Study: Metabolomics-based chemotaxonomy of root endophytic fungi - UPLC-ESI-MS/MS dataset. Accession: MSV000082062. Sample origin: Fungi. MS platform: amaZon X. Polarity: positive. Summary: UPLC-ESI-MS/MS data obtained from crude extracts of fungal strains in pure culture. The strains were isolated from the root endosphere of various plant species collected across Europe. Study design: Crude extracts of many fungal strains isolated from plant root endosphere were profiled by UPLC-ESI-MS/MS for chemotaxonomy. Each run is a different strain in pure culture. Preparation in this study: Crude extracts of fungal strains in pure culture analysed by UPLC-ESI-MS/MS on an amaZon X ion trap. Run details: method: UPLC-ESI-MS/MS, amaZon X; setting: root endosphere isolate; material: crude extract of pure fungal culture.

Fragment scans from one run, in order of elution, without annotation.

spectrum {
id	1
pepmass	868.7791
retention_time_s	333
ProductMz;Abundance
380.195;4
382.149;5
396.138;4
722.366;20
723.417;10
808.447;4
822.468;5
836.445;67
837.445;30
838.396;10
850.470;100
851.472;39
852.458;18
866.520;24
}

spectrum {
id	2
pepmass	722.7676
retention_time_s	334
ProductMz;Abundance
204.105;9
380.044;5
414.141;5
542.105;5
558.216;6
576.352;8
577.288;9
677.194;7
690.323;78
691.356;29
692.309;8
704.365;100
705.377;38
706.372;12
}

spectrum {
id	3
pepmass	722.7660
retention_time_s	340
ProductMz;Abundance
217.053;32
342.271;24
377.147;29
379.022;18
380.210;21
413.193;35
558.149;25
690.356;100
691.193;32
692.454;17
703.083;33
704.288;66
704.500;42
705.324;45
}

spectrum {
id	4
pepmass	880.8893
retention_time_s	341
ProductMz;Abundance
425.009;16
426.058;21
427.076;18
428.067;23
730.741;16
734.290;83
734.461;38
734.832;19
735.369;100
736.391;42
836.313;17
852.494;54
853.413;43
862.433;27
}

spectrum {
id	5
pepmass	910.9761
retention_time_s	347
ProductMz;Abundance
382.179;16
394.045;14
550.677;20
748.452;55
749.357;37
750.359;20
764.413;44
765.366;22
765.561;17
825.334;12
850.459;17
875.487;15
880.480;100
909.400;12
}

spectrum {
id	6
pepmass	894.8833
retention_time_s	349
ProductMz;Abundance
370.977;93
424.003;48
441.053;82
603.341;56
706.369;57
748.263;69
748.482;97
749.395;79
750.323;72
836.392;82
868.460;56
874.011;78
876.424;79
878.431;100
}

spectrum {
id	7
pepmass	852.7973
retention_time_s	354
ProductMz;Abundance
380.047;3
398.149;22
399.098;11
560.239;2
599.084;3
706.378;100
707.392;60
708.390;18
709.348;3
}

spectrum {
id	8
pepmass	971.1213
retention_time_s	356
ProductMz;Abundance
516.175;21
517.269;19
680.147;20
706.471;24
826.457;24
827.346;23
942.513;43
943.334;30
944.499;100
951.355;41
952.395;20
953.214;21
953.521;19
969.469;21
}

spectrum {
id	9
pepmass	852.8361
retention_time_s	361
ProductMz;Abundance
398.120;27
399.126;8
560.278;5
663.744;3
687.991;3
706.389;100
707.360;64
708.063;2
708.411;29
709.322;3
737.209;4
834.204;3
834.443;3
851.166;3
}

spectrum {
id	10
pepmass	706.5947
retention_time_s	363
ProductMz;Abundance
319.902;19
361.981;36
374.987;100
377.024;15
380.186;14
396.028;13
398.131;46
529.991;18
549.271;14
560.248;68
561.253;38
572.147;13
588.152;14
689.255;15
}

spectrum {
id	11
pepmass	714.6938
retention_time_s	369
ProductMz;Abundance
348.936;16
366.915;15
383.873;16
384.952;100
385.980;19
397.916;22
398.968;29
437.890;17
555.806;21
556.125;35
556.890;66
557.105;38
557.986;16
696.271;30
}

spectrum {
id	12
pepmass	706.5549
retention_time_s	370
ProductMz;Abundance
292.053;9
361.961;16
362.846;20
392.930;16
398.113;35
399.068;10
407.053;11
560.250;100
561.373;31
563.147;10
628.211;8
632.178;8
670.210;8
671.098;13
}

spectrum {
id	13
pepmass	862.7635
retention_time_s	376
ProductMz;Abundance
334.009;10
354.053;8
390.053;16
408.025;70
408.214;10
409.014;12
697.085;7
716.349;100
717.299;34
718.219;12
759.295;15
763.472;8
844.313;14
846.674;7
}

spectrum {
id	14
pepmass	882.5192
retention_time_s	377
ProductMz;Abundance
380.024;4
382.129;12
392.138;3
410.096;23
411.062;9
428.097;100
429.078;28
590.252;18
591.267;3
736.346;67
737.377;24
864.415;3
865.455;5
880.466;3
}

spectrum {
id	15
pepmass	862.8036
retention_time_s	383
ProductMz;Abundance
387.022;18
389.953;15
390.285;16
408.090;50
409.102;19
570.195;15
707.460;26
715.216;20
716.316;100
717.382;31
718.356;16
769.772;15
843.354;18
844.420;30
}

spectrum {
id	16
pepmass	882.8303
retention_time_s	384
ProductMz;Abundance
409.116;26
409.976;53
411.016;27
428.038;100
429.059;58
541.804;26
701.079;34
736.308;55
736.548;31
863.581;28
864.165;38
864.363;32
865.239;44
866.218;36
}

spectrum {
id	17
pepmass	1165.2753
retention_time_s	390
ProductMz;Abundance
380.142;12
398.077;10
706.426;48
707.419;18
850.481;100
851.466;38
852.487;15
853.567;9
992.628;15
993.659;10
1018.781;13
1064.684;9
1146.777;9
1162.765;21
}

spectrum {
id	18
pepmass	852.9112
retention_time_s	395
ProductMz;Abundance
398.170;18
399.283;5
560.327;5
561.245;3
603.036;4
706.417;100
707.391;73
708.357;20
708.534;3
768.960;3
834.256;5
835.401;4
836.271;4
851.409;6
}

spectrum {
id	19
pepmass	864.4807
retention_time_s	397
ProductMz;Abundance
374.043;45
408.193;41
555.554;39
576.741;39
702.244;39
711.071;41
720.304;47
730.855;54
753.710;37
781.243;47
801.350;38
845.484;44
846.442;56
862.619;100
}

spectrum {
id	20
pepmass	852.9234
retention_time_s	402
ProductMz;Abundance
302.804;5
398.189;15
399.155;14
504.866;5
561.181;8
706.416;100
706.957;4
707.414;53
708.463;19
770.260;4
797.104;4
834.365;5
835.185;3
836.317;4
}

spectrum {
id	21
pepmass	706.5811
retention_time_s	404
ProductMz;Abundance
348.865;3
380.097;3
398.143;37
399.109;6
466.053;4
471.084;3
560.260;100
561.291;53
562.226;7
622.459;3
663.428;4
672.869;4
687.304;7
689.373;8
}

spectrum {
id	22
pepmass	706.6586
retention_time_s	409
ProductMz;Abundance
257.991;4
344.916;18
381.129;6
398.101;29
435.805;4
490.870;6
560.271;100
561.253;47
562.286;4
603.178;4
629.053;5
675.272;4
687.242;8
688.510;6
}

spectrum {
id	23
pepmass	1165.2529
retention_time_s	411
ProductMz;Abundance
380.168;14
398.193;13
706.419;23
707.424;12
850.496;100
851.485;57
852.499;16
992.683;27
993.649;21
1018.707;26
1019.708;27
1064.680;10
1146.778;10
1162.800;27
}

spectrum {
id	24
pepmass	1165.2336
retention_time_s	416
ProductMz;Abundance
380.179;9
706.415;10
850.522;100
851.514;58
852.501;10
992.698;28
993.680;20
1018.726;31
1019.695;31
1064.669;20
1065.623;15
1146.843;6
1162.953;11
1163.251;5
}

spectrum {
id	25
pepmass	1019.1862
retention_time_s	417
ProductMz;Abundance
380.091;6
398.113;6
704.335;100
705.350;37
706.359;13
802.209;6
846.535;17
847.417;7
847.623;9
872.581;12
873.622;16
918.485;9
919.497;8
1002.448;6
}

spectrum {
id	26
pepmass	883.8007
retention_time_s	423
ProductMz;Abundance
410.967;5
411.169;4
412.018;5
429.051;100
430.129;37
557.174;7
573.143;6
591.213;49
592.216;7
737.380;15
738.419;4
864.326;9
865.466;7
866.441;4
}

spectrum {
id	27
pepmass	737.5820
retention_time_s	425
ProductMz;Abundance
347.900;29
411.037;47
429.127;100
430.056;33
550.678;25
591.177;63
592.335;32
593.180;33
654.333;28
702.289;24
718.256;37
719.224;37
720.288;29
721.392;87
}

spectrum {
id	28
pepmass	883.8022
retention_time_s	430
ProductMz;Abundance
283.115;9
429.068;100
430.015;19
555.296;9
575.317;20
591.241;40
592.241;13
592.994;12
609.240;9
737.380;11
750.189;9
769.237;9
825.053;10
865.442;21
}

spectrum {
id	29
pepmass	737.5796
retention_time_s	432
ProductMz;Abundance
409.900;53
411.057;98
424.014;70
429.018;100
430.016;49
438.835;49
591.224;69
612.181;48
654.348;57
683.366;56
718.141;61
719.043;50
719.321;94
721.316;50
}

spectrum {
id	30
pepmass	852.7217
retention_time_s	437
ProductMz;Abundance
398.122;24
400.085;10
524.926;10
540.122;9
623.904;8
700.413;7
706.389;100
707.393;94
708.340;26
769.739;8
833.433;8
834.406;11
835.501;24
836.462;8
}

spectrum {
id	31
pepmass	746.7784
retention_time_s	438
ProductMz;Abundance
277.131;51
283.749;37
289.205;38
293.057;39
416.241;27
418.023;35
435.034;27
584.023;37
664.272;66
710.008;29
712.385;35
727.212;94
728.290;100
729.207;36
}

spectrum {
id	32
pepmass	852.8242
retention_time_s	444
ProductMz;Abundance
257.023;16
366.147;11
398.101;24
547.959;8
641.108;8
653.678;11
706.346;90
707.419;100
708.437;22
734.039;14
817.337;10
833.121;8
834.221;17
836.269;14
}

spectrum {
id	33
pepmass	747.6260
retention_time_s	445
ProductMz;Abundance
277.033;39
292.959;14
295.136;28
418.051;37
435.975;14
437.000;100
437.959;28
646.041;16
647.133;13
711.307;15
728.395;15
729.126;24
730.302;28
731.061;18
}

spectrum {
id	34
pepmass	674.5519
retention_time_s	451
ProductMz;Abundance
295.024;5
319.970;16
344.955;94
345.978;9
360.913;5
361.968;100
362.960;20
408.959;4
549.207;3
586.267;7
614.295;28
615.350;18
656.275;11
657.319;4
}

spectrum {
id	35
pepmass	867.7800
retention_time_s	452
ProductMz;Abundance
395.080;25
534.967;41
535.998;24
705.274;23
706.378;31
712.648;23
722.314;34
723.532;31
725.297;33
727.147;38
750.273;27
849.403;72
850.460;100
851.427;69
}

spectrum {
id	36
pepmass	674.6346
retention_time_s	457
ProductMz;Abundance
319.959;14
344.912;100
361.987;69
443.086;16
457.866;13
512.078;13
614.316;37
638.257;14
648.459;13
655.365;17
656.139;19
656.403;22
657.272;36
658.290;21
}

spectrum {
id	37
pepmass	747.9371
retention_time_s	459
ProductMz;Abundance
295.150;34
334.989;43
417.944;43
422.148;33
435.019;48
436.074;100
437.033;90
600.679;34
610.221;33
728.314;59
729.167;63
729.392;45
730.223;63
730.421;37
}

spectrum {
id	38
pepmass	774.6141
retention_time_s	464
ProductMz;Abundance
262.959;23
295.867;25
436.930;44
446.095;30
462.070;69
463.024;32
463.932;32
720.290;25
738.399;76
739.315;36
755.387;42
756.437;100
757.338;24
758.482;34
}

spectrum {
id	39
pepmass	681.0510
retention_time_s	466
ProductMz;Abundance
350.930;41
356.366;53
366.950;89
367.985;60
369.000;55
374.397;28
383.368;33
519.116;29
523.112;34
542.240;36
551.025;60
554.016;35
662.278;100
663.205;93
}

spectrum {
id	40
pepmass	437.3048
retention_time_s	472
ProductMz;Abundance
242.928;10
289.959;2
300.926;3
302.932;100
304.081;8
358.991;7
376.772;5
406.936;14
}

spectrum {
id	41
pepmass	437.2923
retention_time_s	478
ProductMz;Abundance
243.146;4
243.897;13
303.008;100
303.928;8
401.209;10
406.928;7
416.428;8
419.178;8
}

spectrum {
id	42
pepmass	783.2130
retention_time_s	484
ProductMz;Abundance
352.946;36
436.951;63
453.039;38
469.028;37
523.147;35
606.998;41
641.113;39
647.222;63
657.177;43
763.255;100
763.497;36
764.046;40
764.308;54
765.289;78
}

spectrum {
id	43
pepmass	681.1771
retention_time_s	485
ProductMz;Abundance
348.913;55
350.946;59
366.873;37
367.944;30
368.960;100
398.908;61
438.847;40
538.910;83
539.176;34
540.075;52
541.066;70
579.021;37
661.165;33
663.166;30
}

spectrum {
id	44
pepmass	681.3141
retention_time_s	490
ProductMz;Abundance
350.963;39
352.895;25
367.816;55
368.838;32
388.869;20
482.147;37
536.107;37
539.872;24
541.007;100
542.109;24
578.994;21
636.023;22
662.390;53
663.301;25
}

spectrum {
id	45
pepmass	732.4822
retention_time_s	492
ProductMz;Abundance
317.053;50
319.178;49
376.955;41
422.920;80
437.054;49
455.991;44
592.043;98
593.004;100
650.183;48
650.434;45
670.435;61
687.253;43
714.364;48
715.264;90
}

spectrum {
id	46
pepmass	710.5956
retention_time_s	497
ProductMz;Abundance
338.857;11
381.146;28
382.150;20
391.052;29
392.072;13
396.115;27
409.084;41
410.081;9
504.023;8
543.149;11
571.180;32
572.205;10
692.268;100
693.354;25
}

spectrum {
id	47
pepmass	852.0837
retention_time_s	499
ProductMz;Abundance
398.166;5
436.966;100
437.982;25
452.022;4
538.090;4
541.060;8
571.897;4
706.371;52
707.324;19
708.458;7
832.360;4
834.476;6
835.634;6
850.530;4
}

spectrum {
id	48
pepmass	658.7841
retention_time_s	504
ProductMz;Abundance
241.916;9
274.882;11
371.007;10
373.776;30
375.034;9
415.888;54
416.918;37
498.056;20
499.071;32
516.074;100
517.086;34
518.071;10
557.968;39
558.129;10
}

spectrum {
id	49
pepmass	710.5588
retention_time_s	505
ProductMz;Abundance
241.113;23
325.021;45
366.178;27
396.051;32
398.086;27
409.116;25
490.054;28
538.491;24
577.861;24
667.365;29
674.339;30
691.245;70
692.296;100
693.226;69
}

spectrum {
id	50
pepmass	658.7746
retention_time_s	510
ProductMz;Abundance
339.084;91
348.015;88
361.866;59
362.991;69
415.958;55
488.865;71
504.713;67
510.090;80
511.866;54
557.209;67
598.428;57
625.147;72
639.152;86
641.230;100
}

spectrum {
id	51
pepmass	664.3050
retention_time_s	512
ProductMz;Abundance
295.022;28
333.039;33
349.973;59
351.065;53
351.964;27
352.912;34
369.003;29
390.053;28
540.460;35
550.209;34
644.346;40
645.173;54
646.259;100
647.267;56
}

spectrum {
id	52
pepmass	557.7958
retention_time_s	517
ProductMz;Abundance
265.049;14
313.051;12
387.139;20
415.139;19
473.202;17
487.209;9
503.335;13
521.300;100
522.253;53
538.175;13
539.322;86
540.303;22
541.229;11
541.414;15
}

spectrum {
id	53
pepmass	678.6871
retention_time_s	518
ProductMz;Abundance
346.041;25
348.937;33
350.948;23
366.924;77
368.939;33
492.109;26
510.167;25
538.116;21
539.065;25
577.103;58
659.206;66
660.267;100
661.214;56
662.280;27
}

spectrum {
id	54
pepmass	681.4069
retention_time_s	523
ProductMz;Abundance
353.053;47
366.908;68
370.887;100
393.272;52
426.126;45
427.897;44
526.054;45
576.335;51
601.366;48
645.314;44
662.060;47
663.280;71
664.363;95
665.319;61
}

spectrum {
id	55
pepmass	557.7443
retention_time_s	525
ProductMz;Abundance
197.866;66
269.959;51
339.115;42
346.999;37
378.085;49
398.022;34
417.147;34
432.240;36
435.866;36
454.155;100
494.178;55
539.277;35
540.182;78
540.352;47
}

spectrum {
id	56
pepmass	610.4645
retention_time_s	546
ProductMz;Abundance
310.978;12
312.030;11
329.995;11
331.971;100
332.937;17
334.027;15
345.965;10
499.094;68
500.081;21
526.104;10
539.111;21
551.118;10
553.171;12
592.315;11
}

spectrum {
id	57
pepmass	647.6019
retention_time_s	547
ProductMz;Abundance
332.938;46
334.980;19
350.957;79
351.982;18
352.939;63
609.928;19
610.258;88
611.197;100
612.143;23
628.111;29
628.312;18
628.717;23
629.050;54
629.269;25
}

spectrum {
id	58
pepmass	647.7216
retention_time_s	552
ProductMz;Abundance
332.926;46
334.858;68
350.913;87
351.928;25
352.939;100
610.179;73
611.205;98
612.118;29
627.996;32
628.344;62
629.201;98
630.257;52
630.838;23
631.300;24
}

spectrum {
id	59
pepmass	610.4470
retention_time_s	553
ProductMz;Abundance
330.911;19
331.946;100
332.985;40
344.961;29
345.960;31
385.454;22
429.081;21
481.042;27
499.136;88
540.042;23
554.032;30
591.232;40
592.251;35
594.325;20
}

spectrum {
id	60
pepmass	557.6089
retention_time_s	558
ProductMz;Abundance
209.004;8
250.976;9
265.133;8
267.019;13
293.125;7
347.044;8
395.201;10
415.356;8
423.194;10
503.149;9
521.305;100
522.254;34
539.345;79
540.391;38
}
